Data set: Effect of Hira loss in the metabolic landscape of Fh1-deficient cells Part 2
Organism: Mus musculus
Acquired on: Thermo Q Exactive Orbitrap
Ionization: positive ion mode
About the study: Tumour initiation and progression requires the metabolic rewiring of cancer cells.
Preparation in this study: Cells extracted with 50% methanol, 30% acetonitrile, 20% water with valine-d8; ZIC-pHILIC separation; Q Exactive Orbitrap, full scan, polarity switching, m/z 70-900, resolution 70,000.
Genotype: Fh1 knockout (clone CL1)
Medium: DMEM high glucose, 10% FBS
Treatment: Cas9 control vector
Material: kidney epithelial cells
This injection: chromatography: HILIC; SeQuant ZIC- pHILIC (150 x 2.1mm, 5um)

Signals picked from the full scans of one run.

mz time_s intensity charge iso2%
168.044 637 2.5e5 - -
365.207 637 1.6e5 - -
122.027 637 1.5e5 - -
288.225 637 1.3e5 - -
239.149 637 1.2e5 - -
361.222 637 1.2e5 - -
79.021 639 1.1e6 - -
329.174 639 5.4e5 - -
288.253 639 2.5e5 - -
257.149 639 2.5e5 - -
311.123 639 1.9e5 - -
347.170 639 1.8e5 - -
100.112 639 1.7e5 - -
332.185 639 1.4e5 - -
288.074 639 1.4e5 - -
224.128 639 1.4e5 - -
333.570 640 6.9e5 - -
101.060 640 5.7e5 - -
688.113 640 4.8e5 1 -
401.195 640 3.0e5 - -
158.081 640 2.5e5 - -
370.052 640 2.0e5 - -
111.066 640 2.0e5 - -
163.053 640 1.8e5 - -
395.161 640 1.4e5 - -
202.180 640 1.3e5 - -
212.105 641 1.0e6 - -
270.148 641 7.0e5 - -
88.076 641 6.4e5 - -
382.200 641 5.2e5 - -
212.078 641 3.4e5 - -
235.634 641 3.2e5 - -
132.102 641 2.7e5 - -
830.032 641 2.7e5 - -
136.112 641 2.3e5 - -
822.559 641 2.3e5 - -
147.029 641 1.8e5 - -
263.106 641 1.7e5 - -
172.097 641 1.6e5 - -
560.205 641 1.4e5 - -
74.014 641 1.2e5 - -
350.121 642 6.0e5 - -
100.076 642 4.1e5 - -
82.052 642 2.1e5 - -
323.145 642 1.9e5 - -
300.201 642 1.7e5 - -
402.040 642 1.6e5 - -
387.198 642 1.5e5 - -
130.159 642 1.3e5 - -
213.094 644 1.1e6 - -
144.982 644 7.7e5 - -
157.074 644 3.1e5 - -
276.155 644 2.8e5 - -
377.552 644 2.7e5 - -
168.069 644 2.6e5 - -
446.187 644 2.1e5 - -
191.128 644 2.1e5 - -
721.363 644 1.8e5 - -
686.096 644 1.7e5 - -
399.144 644 1.6e5 - -
317.137 644 1.6e5 - -
333.063 645 1.2e6 - -
389.177 645 4.4e5 - -
404.236 645 2.6e5 - -
831.191 645 1.9e5 - -
378.132 645 1.9e5 - -
721.467 645 1.3e5 - -
244.165 646 8.3e5 - -
117.066 646 3.0e5 - -
361.172 646 2.7e5 - -
542.068 647 7.1e5 1 -
212.008 647 3.8e5 - -
822.433 647 2.9e5 - -
191.111 647 2.2e5 - -
112.112 647 1.8e5 - -
344.181 647 1.7e5 - -
212.183 647 1.3e5 - -
272.171 649 1.4e6 - -
136.062 649 1.4e6 - -
311.098 649 5.4e5 - -
428.036 649 4.7e5 - -
73.790 649 4.1e5 - -
73.789 649 2.6e5 - -
204.134 649 2.6e5 - -
219.097 649 2.5e5 - -
351.113 649 2.4e5 - -
106.052 649 2.0e5 - -
124.059 649 1.8e5 - -
122.081 649 1.7e5 - -
183.078 649 1.7e5 - -
247.093 649 1.6e5 - -
118.061 650 9.9e5 - -
162.022 650 7.7e5 - -
77.022 650 6.9e5 - -
469.070 650 4.8e5 - -
308.148 650 4.5e5 - -
76.019 650 4.0e5 - -
366.144 650 2.6e5 - -
524.058 650 2.2e5 - -
73.065 650 1.9e5 - -
76.021 651 8.5e5 - -
212.081 651 4.9e5 - -
306.075 651 4.5e5 - -
291.064 651 4.0e5 - -
501.168 651 3.7e5 - -
136.589 651 3.2e5 - -
175.119 651 1.6e5 - -
184.069 651 1.5e5 - -
439.210 651 1.5e5 - -
98.984 652 7.8e5 - -
76.021 652 6.5e5 - -
245.059 652 5.7e5 - -
400.244 652 4.9e5 - -
149.117 652 3.3e5 - -
84.042 652 3.2e5 - -
217.107 652 2.6e5 - -
316.161 652 2.5e5 - -
142.032 652 2.3e5 - -
100.021 652 2.2e5 - -
298.096 654 5.6e5 - -
290.080 654 2.7e5 - -
150.076 654 2.6e5 - -
157.097 654 2.5e5 - -
88.076 655 6.8e5 - -
778.157 655 3.0e5 - -
419.188 655 2.0e5 - -
523.147 656 1.5e6 1 -
79.021 656 1.3e6 - -
198.052 656 9.6e5 - -
473.119 656 5.0e5 - -
344.034 656 3.0e5 - -
638.159 656 2.5e5 - -
829.899 656 2.4e5 - -
427.151 657 1.4e6 1 -
333.176 657 7.9e5 - -
131.034 657 5.9e5 - -
172.080 657 4.1e5 - -
132.054 657 3.8e5 - -
146.980 657 3.7e5 - -
431.119 657 3.3e5 - -
151.096 657 3.0e5 - -
235.154 657 2.6e5 - -
177.033 657 2.5e5 - -
132.056 657 2.0e5 - -
130.055 659 5.1e5 - -
767.414 659 3.3e5 - -
238.045 659 2.9e5 - -
237.169 659 2.4e5 - -
130.057 659 2.3e5 - -
158.154 659 2.3e5 - -
130.091 659 1.6e5 - -
359.148 660 1.4e6 - -
830.231 660 5.9e5 - -
830.101 660 5.6e5 - -
130.045 660 3.7e5 - -
831.364 660 3.4e5 - -
212.181 660 2.9e5 - -
131.047 660 2.8e5 - -
545.129 660 2.7e5 - -
160.097 660 2.6e5 - -
189.087 660 2.6e5 - -
391.182 660 2.4e5 - -
564.359 660 2.1e5 - -
130.043 660 2.1e5 - -
439.210 660 1.9e5 - -
394.189 660 1.8e5 - -
250.051 660 1.8e5 - -
148.055 661 1.1e6 - -
246.079 661 9.9e5 - -
148.012 661 5.0e5 - -
778.093 661 4.4e5 - -
329.193 661 4.0e5 - -
195.123 661 3.6e5 - -
346.047 661 3.4e5 - -
541.161 661 3.0e5 - -
212.063 661 3.0e5 - -
386.192 661 2.2e5 - -
210.170 661 1.8e5 - -
233.077 662 1.3e6 - -
490.176 662 8.6e5 - -
637.156 662 8.5e5 - -
157.170 662 4.6e5 - -
309.129 662 4.1e5 - -
391.193 662 4.0e5 - -
246.156 662 3.9e5 - -
164.092 662 2.9e5 - -
132.102 662 2.7e5 - -
208.163 662 2.0e5 - -
183.078 662 1.7e5 - -
191.128 662 1.6e5 - -
103.131 662 1.4e5 - -
830.034 664 5.5e5 - -
276.196 664 4.0e5 - -
301.187 664 2.3e5 - -
248.032 664 2.3e5 - -
117.091 664 2.1e5 - -
365.105 665 8.0e5 - -
399.129 665 4.6e5 - -
304.113 665 3.8e5 - -
113.071 665 2.5e5 - -
